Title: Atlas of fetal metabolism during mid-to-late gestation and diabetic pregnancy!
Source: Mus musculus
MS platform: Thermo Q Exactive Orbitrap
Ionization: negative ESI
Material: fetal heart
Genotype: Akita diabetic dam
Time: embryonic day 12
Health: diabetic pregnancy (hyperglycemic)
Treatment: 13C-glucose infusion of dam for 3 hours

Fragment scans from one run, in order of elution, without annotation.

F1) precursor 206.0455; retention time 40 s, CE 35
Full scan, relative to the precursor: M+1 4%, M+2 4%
strong (>30%): 166.0529
medium (5-30%): 79.9557

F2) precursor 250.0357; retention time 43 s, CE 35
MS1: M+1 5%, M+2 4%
strong (>30%): 166.0529
weak (<5%): 79.9558

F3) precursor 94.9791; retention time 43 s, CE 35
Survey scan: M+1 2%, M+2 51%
strong (>30%): 76.9685 94.9790

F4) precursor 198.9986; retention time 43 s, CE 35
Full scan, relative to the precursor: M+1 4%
strong (>30%): 128.9952
medium (5-30%): 58.9924 68.9942 146.9861
weak (<5%): 130.9906

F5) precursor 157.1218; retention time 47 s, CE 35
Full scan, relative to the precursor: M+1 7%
strong (>30%): 157.1220
medium (5-30%): 90.9698 113.0593
weak (<5%): 111.8831 150.1215

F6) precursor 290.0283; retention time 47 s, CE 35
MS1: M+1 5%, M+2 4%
strong (>30%): 166.0530
medium (5-30%): 91.2424
weak (<5%): 57.4933 73.1498 75.5432 109.3733 130.6430 163.1323 184.5852 199.5050 229.3154

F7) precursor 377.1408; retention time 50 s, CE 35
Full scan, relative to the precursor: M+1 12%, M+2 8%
strong (>30%): 166.0529
weak (<5%): 79.9559

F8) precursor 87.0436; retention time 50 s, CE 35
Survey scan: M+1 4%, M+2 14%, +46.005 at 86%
strong (>30%): 87.0436
medium (5-30%): 67.6965
weak (<5%): 52.3828

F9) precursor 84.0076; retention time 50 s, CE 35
strong (>30%): 57.2886 60.1101 72.7475 78.7483

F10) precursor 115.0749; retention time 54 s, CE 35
strong (>30%): 71.0123 115.0751
medium (5-30%): 68.9942 71.0488
weak (<5%): 84.9963

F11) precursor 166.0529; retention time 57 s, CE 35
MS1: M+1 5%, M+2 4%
strong (>30%): 79.9558 166.0528
weak (<5%): 68.9942 80.9636 122.9661

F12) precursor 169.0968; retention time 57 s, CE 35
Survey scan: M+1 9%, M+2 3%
strong (>30%): 169.0967
medium (5-30%): 71.0123
weak (<5%): 68.0126 81.9517 82.0283 108.0436 125.0958 140.0701 142.1220

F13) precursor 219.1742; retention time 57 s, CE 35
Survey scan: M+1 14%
strong (>30%): 219.1744
weak (<5%): 219.0798 219.1149 219.1392 219.2201 219.2564

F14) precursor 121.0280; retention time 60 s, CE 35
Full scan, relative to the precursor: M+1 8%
strong (>30%): 121.0279
medium (5-30%): 93.0332
weak (<5%): 59.5521 63.2394 66.4625 88.3955 91.2423 104.2438 117.2314

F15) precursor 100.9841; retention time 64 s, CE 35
strong (>30%): 56.9943 60.9916
medium (5-30%): 61.9869 99.0411

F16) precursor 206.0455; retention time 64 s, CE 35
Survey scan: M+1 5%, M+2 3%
strong (>30%): 166.0529
medium (5-30%): 79.9557

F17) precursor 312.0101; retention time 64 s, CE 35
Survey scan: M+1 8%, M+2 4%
strong (>30%): 166.0529
weak (<5%): 79.9561 166.0324 237.1246

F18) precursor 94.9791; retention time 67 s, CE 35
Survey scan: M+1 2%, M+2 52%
strong (>30%): 76.9685 94.9790

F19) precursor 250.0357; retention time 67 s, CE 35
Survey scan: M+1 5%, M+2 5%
strong (>30%): 166.0529
weak (<5%): 79.9556

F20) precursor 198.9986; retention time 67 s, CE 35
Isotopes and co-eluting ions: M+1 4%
strong (>30%): 128.9953
medium (5-30%): 58.9924 68.9942 146.9861
weak (<5%): 130.9913

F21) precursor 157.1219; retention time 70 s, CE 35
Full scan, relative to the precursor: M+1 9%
strong (>30%): 157.1219
medium (5-30%): 90.9697 113.0592
weak (<5%): 65.9684 118.0492

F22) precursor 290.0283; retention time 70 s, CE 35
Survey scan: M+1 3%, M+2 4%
strong (>30%): 166.0528
weak (<5%): 51.8933 79.9557 83.8734 111.8630 114.8758

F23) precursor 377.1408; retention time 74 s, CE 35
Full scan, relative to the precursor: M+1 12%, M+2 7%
strong (>30%): 166.0529
weak (<5%): 79.9558

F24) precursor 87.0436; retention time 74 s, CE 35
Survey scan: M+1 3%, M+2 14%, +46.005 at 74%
strong (>30%): 87.0435
weak (<5%): 51.7726 84.8148

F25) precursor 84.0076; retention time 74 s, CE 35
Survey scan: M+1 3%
strong (>30%): 82.2043

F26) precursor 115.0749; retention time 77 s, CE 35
strong (>30%): 71.0124 115.0750
medium (5-30%): 68.9943 71.0487
weak (<5%): 65.9788

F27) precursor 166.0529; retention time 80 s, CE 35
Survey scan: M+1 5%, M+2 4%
strong (>30%): 79.9558 166.0528
medium (5-30%): 68.9942
weak (<5%): 80.9637 150.0080 151.0052

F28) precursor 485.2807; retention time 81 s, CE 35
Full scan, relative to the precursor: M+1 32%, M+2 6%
strong (>30%): 485.2806
weak (<5%): 53.9185 53.9214 469.2477

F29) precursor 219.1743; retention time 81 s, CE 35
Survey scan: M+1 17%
strong (>30%): 219.1744
weak (<5%): 219.0809 219.1145 219.2556

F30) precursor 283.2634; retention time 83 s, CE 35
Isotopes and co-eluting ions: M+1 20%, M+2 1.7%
strong (>30%): 283.2632
weak (<5%): 283.1384 283.1983

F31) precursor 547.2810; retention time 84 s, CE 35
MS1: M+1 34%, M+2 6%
strong (>30%): 485.2807
weak (<5%): 53.9214

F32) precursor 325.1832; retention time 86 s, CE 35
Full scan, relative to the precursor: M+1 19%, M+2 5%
strong (>30%): 325.1832
medium (5-30%): 183.0105

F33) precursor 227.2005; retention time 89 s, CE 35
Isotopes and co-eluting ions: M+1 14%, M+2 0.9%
strong (>30%): 227.2006
weak (<5%): 227.1219 227.1531 227.2375 227.2898

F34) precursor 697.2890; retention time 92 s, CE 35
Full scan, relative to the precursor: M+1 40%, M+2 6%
strong (>30%): 60.9916
weak (<5%): 78.9575 297.1251 367.1661

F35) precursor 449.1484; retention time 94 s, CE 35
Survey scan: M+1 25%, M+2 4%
strong (>30%): 78.9575 80.9731 385.1772 449.1477
medium (5-30%): 62.9626 242.9819 285.1250 355.1669
weak (<5%): 148.9993 179.0093 205.1583

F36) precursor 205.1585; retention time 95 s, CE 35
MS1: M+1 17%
strong (>30%): 205.1585
weak (<5%): 189.1272

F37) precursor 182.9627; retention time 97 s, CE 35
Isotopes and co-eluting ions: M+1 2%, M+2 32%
strong (>30%): 112.9597
medium (5-30%): 112.9845 182.9626
weak (<5%): 66.0833 75.0005 130.9109

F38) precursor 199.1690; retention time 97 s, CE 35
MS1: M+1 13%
strong (>30%): 199.1690
weak (<5%): 58.9922 68.9940 128.9954 146.9856 155.1425

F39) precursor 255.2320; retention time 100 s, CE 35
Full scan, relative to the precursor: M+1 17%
strong (>30%): 255.2319
weak (<5%): 255.1338 255.3445

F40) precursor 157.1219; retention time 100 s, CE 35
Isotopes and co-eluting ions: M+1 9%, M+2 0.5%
strong (>30%): 157.1219
weak (<5%): 157.0713 157.0964 157.1672 157.1800

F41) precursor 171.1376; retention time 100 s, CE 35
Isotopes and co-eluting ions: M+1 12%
strong (>30%): 171.1376
weak (<5%): 96.9587 127.0745 153.0909

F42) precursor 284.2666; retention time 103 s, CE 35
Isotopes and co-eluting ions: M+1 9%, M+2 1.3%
strong (>30%): 284.2667
weak (<5%): 284.1337 284.2009 284.3176

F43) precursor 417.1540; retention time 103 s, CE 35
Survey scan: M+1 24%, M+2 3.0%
strong (>30%): 135.0436
weak (<5%): 91.0538

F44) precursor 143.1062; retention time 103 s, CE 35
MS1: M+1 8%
strong (>30%): 143.1062
weak (<5%): 143.0647 143.1542

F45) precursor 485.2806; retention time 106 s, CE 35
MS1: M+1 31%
strong (>30%): 485.2807
weak (<5%): 53.9185 53.9214 469.2476

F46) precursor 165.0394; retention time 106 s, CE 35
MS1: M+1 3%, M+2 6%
strong (>30%): 149.0081
medium (5-30%): 74.9892 79.9558 150.0077 165.0394
weak (<5%): 91.0206 92.9999

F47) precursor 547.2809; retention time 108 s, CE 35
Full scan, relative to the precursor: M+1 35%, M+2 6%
strong (>30%): 485.2807
weak (<5%): 53.9214

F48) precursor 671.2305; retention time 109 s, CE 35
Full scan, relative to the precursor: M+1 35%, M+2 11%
strong (>30%): 244.1444 270.1239
medium (5-30%): 137.0704 149.0705 175.0498 230.0923
weak (<5%): 83.0235 98.0231 104.0485 189.0654 207.0584 227.1180 306.1232 339.1453

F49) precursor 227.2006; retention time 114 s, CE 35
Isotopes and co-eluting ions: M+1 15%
strong (>30%): 227.2005
weak (<5%): 209.1652

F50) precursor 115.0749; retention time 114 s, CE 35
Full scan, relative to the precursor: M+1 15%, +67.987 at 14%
strong (>30%): 71.0123 115.0749
medium (5-30%): 71.0488
weak (<5%): 59.0123 68.9942 69.0329 93.9343 97.0646

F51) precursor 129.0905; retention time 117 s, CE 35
strong (>30%): 129.0905
weak (<5%): 58.9923 68.9941 85.0281 100.1262 101.0589

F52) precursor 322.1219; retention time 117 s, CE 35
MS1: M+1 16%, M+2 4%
strong (>30%): 98.0232 244.1445
medium (5-30%): 83.0236 137.0704 149.0706 204.1130
weak (<5%): 70.0282 82.0156 177.0644 217.1335 248.1040

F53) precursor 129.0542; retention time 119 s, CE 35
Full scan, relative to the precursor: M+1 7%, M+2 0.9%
strong (>30%): 58.9923 68.9942 129.0539
medium (5-30%): 85.0278 101.0590 124.9912

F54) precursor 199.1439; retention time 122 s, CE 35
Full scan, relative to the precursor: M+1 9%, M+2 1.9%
strong (>30%): 181.1332
medium (5-30%): 128.9954 182.1364
weak (<5%): 58.9924 68.9941 135.0440 155.1066

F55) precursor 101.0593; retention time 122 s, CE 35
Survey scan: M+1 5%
strong (>30%): 101.0592
medium (5-30%): 56.9943 60.9916
weak (<5%): 53.0290 73.0279 73.9101

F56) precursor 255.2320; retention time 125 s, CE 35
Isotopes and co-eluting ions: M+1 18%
strong (>30%): 255.2319
weak (<5%): 255.1264

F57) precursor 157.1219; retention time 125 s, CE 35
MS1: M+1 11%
strong (>30%): 157.1219
weak (<5%): 59.0123 85.0644 90.9697 97.0642 99.0430 113.0593 113.0955 114.0366 114.0907 116.0697 139.0749

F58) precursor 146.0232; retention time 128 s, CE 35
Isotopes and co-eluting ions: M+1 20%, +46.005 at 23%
strong (>30%): 73.0279 79.9558 80.9635 85.0282 87.0071 103.0371 121.0309
medium (5-30%): 99.0067

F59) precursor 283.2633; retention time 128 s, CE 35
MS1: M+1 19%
strong (>30%): 283.2633
weak (<5%): 283.1320 283.1980 283.3293

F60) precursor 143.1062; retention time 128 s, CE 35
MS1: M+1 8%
strong (>30%): 143.1062
weak (<5%): 59.0124 73.0280 78.9984 83.0487 97.0642 99.0435 99.0797 99.9241 125.0589

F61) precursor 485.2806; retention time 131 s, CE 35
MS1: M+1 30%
strong (>30%): 485.2806
weak (<5%): 53.9185 53.9214

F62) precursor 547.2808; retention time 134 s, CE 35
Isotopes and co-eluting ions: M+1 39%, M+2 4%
strong (>30%): 485.2808
weak (<5%): 53.9214

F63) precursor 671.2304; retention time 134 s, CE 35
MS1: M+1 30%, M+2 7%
strong (>30%): 244.1445 270.1239
medium (5-30%): 137.0704 149.0705 175.0498 230.0924
weak (<5%): 83.0234 98.0234 189.0657 227.1181 233.0377 306.1245

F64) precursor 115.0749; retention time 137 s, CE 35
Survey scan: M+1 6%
strong (>30%): 115.0749
medium (5-30%): 71.0123
weak (<5%): 50.9721 68.9941 73.0954

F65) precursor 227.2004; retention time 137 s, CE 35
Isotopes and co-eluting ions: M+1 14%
strong (>30%): 227.2005
weak (<5%): 78.9576 183.1379 185.0702 209.1650

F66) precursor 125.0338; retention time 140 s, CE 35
strong (>30%): 81.0331 125.0340
medium (5-30%): 50.0065 83.9899

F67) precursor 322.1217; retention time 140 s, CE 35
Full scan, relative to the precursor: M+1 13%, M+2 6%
strong (>30%): 98.0232 244.1445
medium (5-30%): 83.0236 137.0705 149.0707 204.1129
weak (<5%): 111.0915 177.0660 217.1325 244.1188 248.1033

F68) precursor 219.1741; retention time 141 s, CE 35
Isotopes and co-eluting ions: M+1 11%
strong (>30%): 219.1743
weak (<5%): 87.0071

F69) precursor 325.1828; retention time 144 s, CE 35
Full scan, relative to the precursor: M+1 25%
strong (>30%): 325.1834
medium (5-30%): 183.0106

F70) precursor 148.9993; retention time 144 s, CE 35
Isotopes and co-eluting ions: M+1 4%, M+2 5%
strong (>30%): 78.9575 148.9994
weak (<5%): 96.9681

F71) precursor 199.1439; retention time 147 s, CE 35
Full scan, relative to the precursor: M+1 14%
strong (>30%): 128.9953 181.1332
medium (5-30%): 58.9924 68.9942 155.1066
weak (<5%): 135.0438 146.9864 182.1365

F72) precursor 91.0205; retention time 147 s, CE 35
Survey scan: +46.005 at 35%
strong (>30%): 74.9892 91.0206
medium (5-30%): 75.9606
weak (<5%): 59.9658

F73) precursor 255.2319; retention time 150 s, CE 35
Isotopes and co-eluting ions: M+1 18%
strong (>30%): 255.2320
weak (<5%): 255.1124 255.1412 255.2890

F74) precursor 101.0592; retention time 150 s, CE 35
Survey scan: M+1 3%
strong (>30%): 101.0592
medium (5-30%): 56.9943 60.9916
weak (<5%): 57.0331 73.0279 99.0414

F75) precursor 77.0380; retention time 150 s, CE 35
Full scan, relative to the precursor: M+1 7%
strong (>30%): 59.9839 67.4538 69.4218

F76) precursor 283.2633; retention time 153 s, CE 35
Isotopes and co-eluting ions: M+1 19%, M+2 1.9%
strong (>30%): 283.2632
weak (<5%): 283.1329 283.1961 283.3154

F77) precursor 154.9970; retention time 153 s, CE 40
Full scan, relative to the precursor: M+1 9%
strong (>30%): 67.0174 111.0072
weak (<5%): 68.0207 111.0438 112.0107 141.0093 154.9973

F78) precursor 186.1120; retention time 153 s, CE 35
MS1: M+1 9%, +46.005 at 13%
strong (>30%): 125.0956 186.1122
medium (5-30%): 97.0642 142.1221 143.1060
weak (<5%): 114.9565 115.9598 123.0805 126.0988 143.0700 168.1022 168.1207 169.0862

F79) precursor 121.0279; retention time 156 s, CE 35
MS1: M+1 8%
strong (>30%): 121.0280
medium (5-30%): 93.0329
weak (<5%): 56.9300 77.0381

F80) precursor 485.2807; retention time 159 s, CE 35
strong (>30%): 485.2807
weak (<5%): 53.9185 53.9214 469.2513

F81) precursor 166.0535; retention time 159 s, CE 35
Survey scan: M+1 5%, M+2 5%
strong (>30%): 81.9517
medium (5-30%): 68.9939 79.0853 81.0327 81.9595 82.9592 96.0434 112.0715 124.0390 124.0749 125.0228 125.0954
weak (<5%): 64.0122

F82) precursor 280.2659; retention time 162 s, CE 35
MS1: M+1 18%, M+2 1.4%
strong (>30%): 58.0284 280.2635
weak (<5%): 70.0282

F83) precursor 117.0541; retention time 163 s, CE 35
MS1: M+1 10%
strong (>30%): 59.0124 117.0541
medium (5-30%): 60.9917 71.0486 72.9680 73.0280
weak (<5%): 55.0173 57.0331 85.0281 90.0333 115.0390

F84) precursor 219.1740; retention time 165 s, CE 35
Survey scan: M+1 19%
strong (>30%): 219.1744
weak (<5%): 87.0070 88.0389 147.0841

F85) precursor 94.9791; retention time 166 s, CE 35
strong (>30%): 76.9685 94.9790
weak (<5%): 67.0285

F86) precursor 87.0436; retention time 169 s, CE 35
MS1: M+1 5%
strong (>30%): 87.0436
weak (<5%): 87.0073 87.0208

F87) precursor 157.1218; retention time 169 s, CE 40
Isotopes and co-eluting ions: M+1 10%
strong (>30%): 157.1219
medium (5-30%): 90.9698 113.0592
weak (<5%): 85.0644 95.0488 104.0876 116.0703

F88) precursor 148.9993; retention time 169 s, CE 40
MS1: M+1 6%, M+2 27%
strong (>30%): 78.9575 148.9995
weak (<5%): 96.9679

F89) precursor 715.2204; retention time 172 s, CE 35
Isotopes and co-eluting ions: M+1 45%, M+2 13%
strong (>30%): 244.1445 270.1240
medium (5-30%): 137.0704 175.0496
weak (<5%): 83.0238 104.0490 149.0709 227.1184 230.0918 244.1700 270.1545 296.1390 306.1246 339.1447

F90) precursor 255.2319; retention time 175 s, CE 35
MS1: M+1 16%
strong (>30%): 255.2319
weak (<5%): 255.0872 255.1339 255.1848 255.2890

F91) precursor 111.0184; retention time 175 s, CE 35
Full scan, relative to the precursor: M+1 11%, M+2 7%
strong (>30%): 111.0184
medium (5-30%): 67.0174
weak (<5%): 87.0617
